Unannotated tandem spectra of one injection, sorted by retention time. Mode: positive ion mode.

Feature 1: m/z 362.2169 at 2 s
strong (>30%): 345.1280
medium (5-30%): 95.1142 99.0564 101.1011 113.1186 115.0301 123.1303 157.0416 232.1218 274.2525 327.1534 344.1213
weak (<5%): 141.1712 181.1763 243.1956 271.1862 295.1965 311.3168

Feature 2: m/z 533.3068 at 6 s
strong (>30%): 515.2701 516.3464 524.8105
medium (5-30%): 343.1218 345.1371 403.3424 413.2063 435.1080 445.2842 457.2919 473.2675 475.3483 487.4037 489.2595 497.6634 498.3827 521.7838 533.3082

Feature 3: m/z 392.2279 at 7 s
strong (>30%): 357.2362 374.2847 375.1733
medium (5-30%): 97.0518 99.0602 113.0265 115.0190 123.1518 127.0938 141.1119 149.1093 157.0251 169.1162 329.2379 332.3351 341.1744 356.1642 373.2263

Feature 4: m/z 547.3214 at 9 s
strong (>30%): 417.1758 512.0387 529.3640 530.3118
medium (5-30%): 311.3801 313.1450 343.2199 401.2888 427.3125 449.2035 459.2668 470.2827 471.4109 487.3926 488.8094 489.4455 503.3315 528.5017

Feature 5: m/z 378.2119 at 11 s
strong (>30%): 99.0699 101.0798 113.1058 115.1541 123.1583 141.1765 157.1525 248.2516 343.3204 360.2333 361.2429
medium (5-30%): 109.1225 117.1300 125.0639 155.2012 159.0775 318.1242 332.2746

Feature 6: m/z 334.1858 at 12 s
strong (>30%): 101.0442 171.0888 316.2374 317.1281
medium (5-30%): 99.1379 111.0689 113.0512 115.0472 125.1149 149.0529 153.1555 157.1523 167.1362 169.1184 257.2478 274.2620 289.2250 299.2208

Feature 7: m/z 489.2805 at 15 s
strong (>30%): 471.3102 472.2616 480.7975
medium (5-30%): 123.0800 136.9959 255.1781 299.1388 329.1912 359.2573 369.1382 377.3591 385.2399 389.3259 412.2454 429.1873 431.3745 453.3289 454.2859

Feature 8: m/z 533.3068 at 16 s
strong (>30%): 403.2411 515.3646 516.2820 524.9525
medium (5-30%): 123.0566 295.2343 329.2342 343.3359 413.2232 435.1757 445.2825 457.3720 459.3095 473.3450 475.1631 497.5171 498.4224 522.1652

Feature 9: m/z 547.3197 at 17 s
strong (>30%): 417.2696 529.2543 530.4692
medium (5-30%): 123.0671 311.3344 341.3226 343.2726 357.2083 361.2375 427.2684 449.2063 459.3663 487.2514 489.3764 494.4069 503.3158 511.5657 512.4547

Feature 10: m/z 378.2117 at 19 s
strong (>30%): 97.0866 99.0810 111.1379 113.0756 115.1375 123.1274 141.1457 157.1097 248.0663 360.2586 361.1749
medium (5-30%): 101.1035 137.1420 171.1718 193.2260 231.2795 315.3151 343.3344

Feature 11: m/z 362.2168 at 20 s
strong (>30%): 345.0458
medium (5-30%): 97.1145 99.0456 101.1374 111.1311 113.1530 115.0885 123.0708 157.0857 302.2683 327.1986
weak (<5%): 153.0264 171.0389 181.2027 232.1434 271.2785 287.3420 299.2180

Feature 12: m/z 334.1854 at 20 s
strong (>30%): 101.0557 316.2897 317.1871
medium (5-30%): 99.0475 111.1415 113.1096 115.1373 123.0673 139.1737 149.0402 157.0756 167.1422 169.1626 171.1729 274.2919 288.2451 289.2327 299.1982

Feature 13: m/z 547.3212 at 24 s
strong (>30%): 417.3084 489.3837 512.2668 529.3236 530.2923
medium (5-30%): 123.0965 209.2454 211.0793 275.2039 289.1659 311.3116 343.3276 374.2092 427.2462 448.9682 459.2389 487.3296 528.7202

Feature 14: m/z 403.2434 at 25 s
strong (>30%): 385.2747 386.2061
medium (5-30%): 123.0956 137.1395 151.0611 197.0883 211.1549 271.1547 283.2690 305.0282 326.2943 329.2255 343.2914 345.2394 357.3553 367.2539 368.2394 375.1747

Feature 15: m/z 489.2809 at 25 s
strong (>30%): 471.1899 472.2227 480.8600
medium (5-30%): 269.0764 283.1249 285.1145 328.9545 359.2610 369.1136 385.3348 391.1633 401.1969 412.3805 415.2434 429.3469 445.3672 453.2940 454.2574

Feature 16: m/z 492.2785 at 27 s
strong (>30%): 362.2623 457.2455 474.3377 475.2448
medium (5-30%): 111.1098 113.0465 115.0449 123.0840 137.1548 157.1421 169.1254 215.1844 248.1244 334.1759 429.3323 432.3555 446.3754 473.4772

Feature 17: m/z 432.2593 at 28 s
strong (>30%): 415.2570 416.2519
medium (5-30%): 99.0145 123.1382 303.2152 313.1716 321.1598 335.1418 345.1940 359.1240 373.2493 375.2527 377.1937 382.3261 389.2266 397.3073 398.1717 414.3458

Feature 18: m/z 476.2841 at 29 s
strong (>30%): 459.3469 460.3383
medium (5-30%): 113.1056 157.1892 291.1869 329.2977 346.3237 347.2645 357.2044 377.3608 403.2461 417.2841 419.3837 431.4955 433.4392 441.3826 442.3455 458.3904

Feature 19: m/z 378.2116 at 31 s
strong (>30%): 97.0747 99.1311 101.1234 113.1437 115.1131 141.1815 157.0442 248.1053 343.1435 360.2697 361.2575
medium (5-30%): 123.1020 125.1435 139.0784 171.1954 318.3036 320.2186 332.1946

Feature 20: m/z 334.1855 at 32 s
strong (>30%): 97.0835 169.0565 316.2924 317.2291
medium (5-30%): 99.0799 101.0871 109.0332 111.1009 113.0798 115.0956 123.1181 131.1075 149.1061 155.1469 157.1611 171.1259 271.1505 299.2308

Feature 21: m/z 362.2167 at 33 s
strong (>30%): 345.1936
medium (5-30%): 99.1322 101.1384 111.1057 113.1309 123.0896 157.2012 215.2141 232.2747 299.1054 302.2701 327.2631 344.0675
weak (<5%): 141.1497 169.2031 181.1833 315.2282 326.3903

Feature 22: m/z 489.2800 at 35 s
strong (>30%): 471.3537 472.2858 480.8267
medium (5-30%): 211.0880 227.1003 253.2635 285.0278 329.2098 357.2781 359.2558 369.2370 391.2231 401.2192 412.4748 429.2727 445.2663 453.4017 454.3433

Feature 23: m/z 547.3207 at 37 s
strong (>30%): 417.2021 529.3215 530.2746
medium (5-30%): 193.1562 271.1815 311.2238 427.2470 449.1516 459.1516 472.3137 473.3108 487.1884 489.1362 501.3646 503.2529 511.4519 512.3556 528.6213

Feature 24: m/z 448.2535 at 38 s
strong (>30%): 169.1065 318.1884 413.1252 430.3738 431.2684
medium (5-30%): 109.0902 111.0124 113.0893 115.0340 123.0449 125.0774 141.0401 157.1456 187.0083 204.1962 301.2194 371.2365 429.4452

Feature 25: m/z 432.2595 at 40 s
strong (>30%): 415.2802 416.3215
medium (5-30%): 227.2253 275.2135 303.2675 319.1190 335.2154 345.1894 357.2020 359.2376 373.1335 375.1654 382.2267 387.3568 389.1817 397.3450 398.2806 414.6522

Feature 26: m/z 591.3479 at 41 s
strong (>30%): 461.2941 471.2372 493.0691 531.1990 556.3334 573.3433 574.3953
medium (5-30%): 273.2625 329.0490 347.1410 385.3127 403.2882 487.2762 503.2239 515.2346 517.2878 533.3379 547.2272

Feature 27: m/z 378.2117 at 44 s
strong (>30%): 99.0736 101.0934 113.1273 115.0526 123.0944 157.0694 248.2193 360.1688 361.2590
medium (5-30%): 131.0742 137.1103 153.1553 155.1474 171.2169 231.1084 318.2048 327.3135 343.2485

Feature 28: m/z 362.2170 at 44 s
strong (>30%): 345.0429
medium (5-30%): 99.0733 101.1190 111.1077 113.1307 115.0864 157.1069 181.1459 327.1937
weak (<5%): 95.0460 109.0623 169.1683 215.1554 232.1432 295.2438 302.2408 311.2731 343.6773

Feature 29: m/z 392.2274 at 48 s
strong (>30%): 357.3253 374.2774 375.2287
medium (5-30%): 97.0893 99.1287 101.0624 113.0840 115.1270 125.0911 127.1641 149.1891 157.0825 171.1328 262.2410 301.3303 329.2385 332.1404 373.4481

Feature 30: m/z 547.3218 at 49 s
strong (>30%): 417.3358 449.1107 459.3301 512.2888 528.7137 529.4060 530.3916
medium (5-30%): 123.0943 255.1866 311.2695 357.2327 427.2260 470.3652 471.4963 487.3446 489.5030 501.4003 511.2956

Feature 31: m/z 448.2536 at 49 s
strong (>30%): 318.2817 430.4156 431.2323
medium (5-30%): 97.1304 98.9978 109.0242 111.0461 113.0372 115.0443 137.1708 141.1602 157.1344 169.1154 204.2048 301.1651 371.2404 381.2915 413.1670

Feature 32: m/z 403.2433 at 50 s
strong (>30%): 385.2350 386.1869
medium (5-30%): 99.0737 123.1280 183.1988 255.0991 271.2227 283.1886 304.9106 326.2346 329.0701 343.3002 345.0761 357.4192 359.3389 367.3466 368.2715 375.4561

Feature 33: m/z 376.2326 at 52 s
strong (>30%): 99.0285 157.0474 341.1573 359.1666
medium (5-30%): 97.0569 111.0340 113.1385 115.1097 123.0493 169.1326 171.0801 313.2220 358.2836
weak (<5%): 101.0986 213.1207 241.0375 316.3888 331.1714

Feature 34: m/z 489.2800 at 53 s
strong (>30%): 471.1555 472.2369 480.8844
medium (5-30%): 123.0342 211.0506 297.2621 325.0434 357.2211 359.2605 369.2929 391.1083 401.2406 412.3679 415.2594 426.3643 429.2988 453.4195 454.3305

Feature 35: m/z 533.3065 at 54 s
strong (>30%): 403.2344 515.2202 516.2439 524.6962
medium (5-30%): 123.0949 271.1294 343.2432 413.2220 419.2446 435.0869 445.3179 457.2630 473.2570 475.2255 489.3940 498.2059 501.3420 525.5002

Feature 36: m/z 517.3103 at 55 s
strong (>30%): 387.3102 499.2747 500.3995
medium (5-30%): 255.1891 285.1238 311.2180 313.2133 327.1797 329.2758 397.2206 419.1110 429.3229 441.3751 443.4677 457.2174 459.3570 471.3923 482.5732

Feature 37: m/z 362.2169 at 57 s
strong (>30%): 345.2033
medium (5-30%): 97.0734 99.0494 101.1404 111.0858 113.0549 115.1375 123.1288 141.0248 157.0530 215.1218 232.1325 302.0703 327.2571 344.3595
weak (<5%): 95.0692 137.0320 169.0840

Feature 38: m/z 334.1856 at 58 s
strong (>30%): 171.1864 316.2706 317.1704
medium (5-30%): 97.1192 101.1190 109.1365 111.1160 113.0796 115.0927 123.1236 141.1866 149.0791 157.1438 167.1226 169.2042 257.0755 274.3233 299.1822

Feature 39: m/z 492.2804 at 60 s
strong (>30%): 113.0992 362.1852 432.3451 457.3273 473.4096 474.2634 475.2237
medium (5-30%): 111.1094 123.1662 131.0371 157.2028 248.2081 415.2707 429.3983 434.3278 439.0182 447.2853 456.6598

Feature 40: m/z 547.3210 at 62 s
strong (>30%): 417.1579 487.2342 529.3113 530.3038
medium (5-30%): 211.1717 311.3203 343.1196 427.2420 449.1641 459.2333 470.1548 471.3138 489.2520 502.4062 503.3054 511.4584 512.2401 528.3155

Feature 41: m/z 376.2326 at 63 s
strong (>30%): 99.0195 157.0148 341.1839 359.1879
medium (5-30%): 109.1144 111.1027 113.0526 115.1107 123.1411 125.1271 155.1561 169.1619 215.1416 299.2592 313.2347 325.3126 358.3492
weak (<5%): 301.1710

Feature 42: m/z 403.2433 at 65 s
strong (>30%): 385.2912 386.2436
medium (5-30%): 193.1819 211.1562 255.1577 271.1535 283.2215 284.9987 305.0706 307.1879 326.2970 328.9239 343.1756 345.2512 357.3437 367.2170 368.3753 384.3550

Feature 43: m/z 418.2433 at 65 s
strong (>30%): 92.9129 97.0644 99.0433 107.0857 123.0803 312.0856 359.1927 401.1991 401.2523

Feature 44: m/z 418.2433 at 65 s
strong (>30%): 401.2608 402.1882
medium (5-30%): 123.0856 281.1994 299.2069 305.1718 321.1505 331.2856 345.2334 356.2495 357.2019 359.1831 361.2419 373.2600 375.2994 383.4146 384.2635 400.3502

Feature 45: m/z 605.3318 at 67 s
strong (>30%): 475.3063 507.1146 586.7783 587.4888
medium (5-30%): 245.1093 289.1750 327.2600 415.3319 417.2971 485.2349 517.4531 529.4904 531.4332 545.3166 547.1432 570.4343 573.3644 588.4490

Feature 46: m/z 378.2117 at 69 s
strong (>30%): 97.1075 99.0780 111.0473 113.1106 115.0663 123.1170 141.1444 157.1185 248.2064 343.2707 360.1587 361.1899
medium (5-30%): 101.1054 125.0652 171.0565 231.1174 311.3333 320.3439

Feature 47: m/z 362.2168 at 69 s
strong (>30%): 345.2069
medium (5-30%): 99.0346 111.0990 113.0894 115.1126 123.1432 141.1634 215.1883 232.1594 327.2457 344.3020
weak (<5%): 191.1891 195.1809 299.1692 302.0973 311.2691 317.2680 347.3320

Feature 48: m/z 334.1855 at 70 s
strong (>30%): 316.2472 317.1950
medium (5-30%): 99.0744 101.0665 109.0942 111.0963 113.1324 115.1076 123.1542 143.0614 148.9101 157.0531 167.0778 169.0599 171.0817 204.2599 274.2275 299.2609

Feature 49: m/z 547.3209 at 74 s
strong (>30%): 417.2592 427.1824 449.1418 503.4072 512.3145 529.4260 530.2244
medium (5-30%): 123.0925 237.1852 269.1502 283.2113 311.3167 459.3329 471.3102 484.3228 487.2614 511.3772 528.6873

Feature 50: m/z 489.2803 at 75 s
strong (>30%): 471.2128 472.2798 480.9827
medium (5-30%): 123.0453 255.2217 283.0557 359.3255 369.2672 391.1039 401.2846 413.3495 429.2237 431.4068 445.3393 453.4331 454.3403 478.0441 480.2594

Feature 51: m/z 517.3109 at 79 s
strong (>30%): 499.2792 500.2982
medium (5-30%): 195.1599 255.1393 311.2076 313.2573 329.0368 387.3139 397.2196 419.1857 429.3248 440.3988 441.3445 443.3748 457.2791 459.3739 473.3025 482.2531

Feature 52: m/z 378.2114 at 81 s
strong (>30%): 101.1403 111.1204 113.1095 115.1107 123.1507 137.1578 141.1446 157.1241 248.1505 315.1419 360.3072 361.1805
medium (5-30%): 142.1301 155.1639 159.1665 231.1147 318.3445 343.1957

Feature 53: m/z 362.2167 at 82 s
strong (>30%): 345.2523
medium (5-30%): 97.0489 99.0514 111.1428 113.0714 115.0616 141.0898 153.1122 157.1511 171.1426 181.2338 215.2347 232.1960 327.2614 344.4119
weak (<5%): 273.9946 299.3227 311.1808

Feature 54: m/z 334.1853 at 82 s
strong (>30%): 97.0844 101.1227 113.0650 171.1879 316.1877 317.2170
medium (5-30%): 99.0999 111.1342 115.1053 131.1142 141.0891 149.1203 157.0420 167.1867 169.0883 204.0795 274.1841 299.2248

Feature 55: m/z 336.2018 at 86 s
strong (>30%): 318.2468 319.1590
medium (5-30%): 99.0273 101.0921 109.0668 113.0525 123.1316 131.1018 141.0320 164.2009 222.1537 248.1692 278.2583 285.1477 290.3005 292.1835 300.3598 301.2279

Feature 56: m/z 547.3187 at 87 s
strong (>30%): 417.2511 487.2756 529.4246 530.4165
medium (5-30%): 311.3746 347.3014 415.3593 427.4045 449.0750 459.3278 471.4101 473.3691 489.3236 501.4156 503.5189 511.4405 512.4994 528.6025

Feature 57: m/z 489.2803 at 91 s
strong (>30%): 471.3670 472.3112 480.8881
medium (5-30%): 269.2172 279.2345 303.2460 357.1890 359.2800 369.1908 391.0707 401.2695 412.2757 429.2524 431.1841 443.3708 453.4514 454.4482 470.3228

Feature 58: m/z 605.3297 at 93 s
strong (>30%): 289.1064 417.1753 475.2655 507.2135 545.4742 547.4467 570.4376 586.7013 587.4998 588.4041
medium (5-30%): 375.3307 415.3217 459.0134 473.4540 485.2099 517.2931 531.4651 543.3640

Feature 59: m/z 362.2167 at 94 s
strong (>30%): 345.2403
medium (5-30%): 99.0479 109.0565 113.1188 115.0628 123.1511 157.1345 215.1165 232.1552 302.1139 327.1460 344.3661
weak (<5%): 131.1353 265.2583 271.1976 285.1685 311.1748 342.9175

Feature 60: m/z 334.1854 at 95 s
strong (>30%): 115.1323 149.1455 316.2551 317.2226
medium (5-30%): 97.0711 99.1010 101.0972 111.1476 113.1137 123.0653 157.0967 167.1332 169.1595 171.1838 243.2390 274.2014 298.2702 299.2243

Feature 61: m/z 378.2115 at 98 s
strong (>30%): 97.0963 99.0745 101.1377 110.9989 113.0922 115.0681 141.0747 157.1346 248.2542 360.1242 361.2115
medium (5-30%): 137.0609 139.1310 142.1635 191.1249 220.2415 318.3147 343.2303

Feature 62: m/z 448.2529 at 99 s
strong (>30%): 169.1087 318.2922 413.1582 430.3362 431.2410
medium (5-30%): 97.0410 109.1131 111.1267 113.0829 115.0276 123.1278 141.0596 157.0929 204.1849 371.2411 381.2440 385.3223 429.3290

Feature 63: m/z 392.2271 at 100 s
strong (>30%): 357.1774 374.3002 375.2172
medium (5-30%): 97.0981 101.1162 113.0203 115.1497 123.1355 141.1261 157.1043 167.1609 262.2912 329.2630 332.3152 334.3783 341.3073 356.2729 373.4028

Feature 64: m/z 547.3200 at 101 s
strong (>30%): 417.1770 529.4280 530.3500
medium (5-30%): 311.3188 357.2497 359.1596 427.3911 449.1746 459.2931 470.3513 471.3163 473.2862 487.3437 489.3940 503.4648 511.3954 512.3871 528.4812

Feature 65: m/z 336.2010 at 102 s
strong (>30%): 318.1945 319.2051
medium (5-30%): 101.1346 113.0051 115.1313 123.1111 131.1270 157.0616 162.1953 208.2161 222.1924 248.1004 269.2451 276.3459 278.2827 300.3426 301.2182 308.2850

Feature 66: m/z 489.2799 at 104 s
strong (>30%): 471.3202 472.2642 480.9039
medium (5-30%): 123.1123 285.2357 357.2714 359.3024 369.2227 391.0744 401.2224 412.2281 415.3069 429.2342 431.3894 443.3724 445.3384 453.2337 454.2035

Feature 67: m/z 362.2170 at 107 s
strong (>30%): 345.2297
medium (5-30%): 97.0612 99.0881 101.0667 111.0494 113.1028 115.1159 123.0951 139.1733 157.1067 215.1616 232.1485 285.2399 287.2645 295.1975 299.0058 327.2060 344.2571

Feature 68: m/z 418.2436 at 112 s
strong (>30%): 99.0441 107.0863 109.1007 113.0586 116.9925 121.1007 123.0423 123.0811 141.0528 153.0895 164.9149 164.9282 177.0071 193.1234 222.8442 305.1317 309.8536 401.3082

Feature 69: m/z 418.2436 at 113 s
strong (>30%): 401.2279 402.2190
medium (5-30%): 265.1156 291.2370 299.2210 320.9371 331.2219 345.3107 359.2973 361.3623 363.2999 373.3176 374.1942 377.2454 383.2713 384.2533
weak (<5%): 289.1629 342.2493

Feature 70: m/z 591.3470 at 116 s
strong (>30%): 461.2800 531.3104 533.3387 573.3303 574.3694
medium (5-30%): 181.1267 255.1731 401.2414 419.3307 471.3349 493.1679 497.3223 503.4057 515.3179 517.3063 547.3760 556.4318 591.3514

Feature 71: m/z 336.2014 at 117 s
strong (>30%): 318.2563 319.2391
medium (5-30%): 101.1109 113.1157 123.1231 124.1496 181.2122 189.1375 206.1791 222.2673 276.1722 284.7826 294.3531 300.2960 301.2149
weak (<5%): 99.0959 179.1147 218.2556

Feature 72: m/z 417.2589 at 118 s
strong (>30%): 399.1938 400.2083
medium (5-30%): 137.0984 212.9850 285.2513 287.1442 297.2512 319.1238 329.2375 340.2641 343.1423 359.2464 371.3952 372.4603 375.0567 381.2702 382.2530 389.3626

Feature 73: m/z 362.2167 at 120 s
strong (>30%): 344.4069 345.2105
medium (5-30%): 95.1125 99.0702 101.1062 109.1262 111.1222 113.1376 115.1011 123.1252 157.1453 215.1058 232.1308 288.2755 295.2317 299.3091 302.0012 327.3247

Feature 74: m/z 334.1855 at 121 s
strong (>30%): 171.0207 316.2033 317.1968
medium (5-30%): 97.1117 99.1238 101.1354 111.0879 113.1414 115.0831 139.1013 143.1391 149.0753 157.0755 167.1905 169.0924 187.0313 257.1954 274.3016

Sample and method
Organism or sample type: Homo sapiens
Mass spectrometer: LTQ Orbitrap Velos
Method: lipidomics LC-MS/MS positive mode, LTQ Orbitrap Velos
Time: 72 h
Treatment: mock infection (no virus)
Extract: chloroform/methanol lipid phase (MPLEx)
Material: hepatocarcinoma cell line cells
Dataset: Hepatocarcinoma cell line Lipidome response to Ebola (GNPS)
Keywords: omics, lipidomics, Ebola
MassIVE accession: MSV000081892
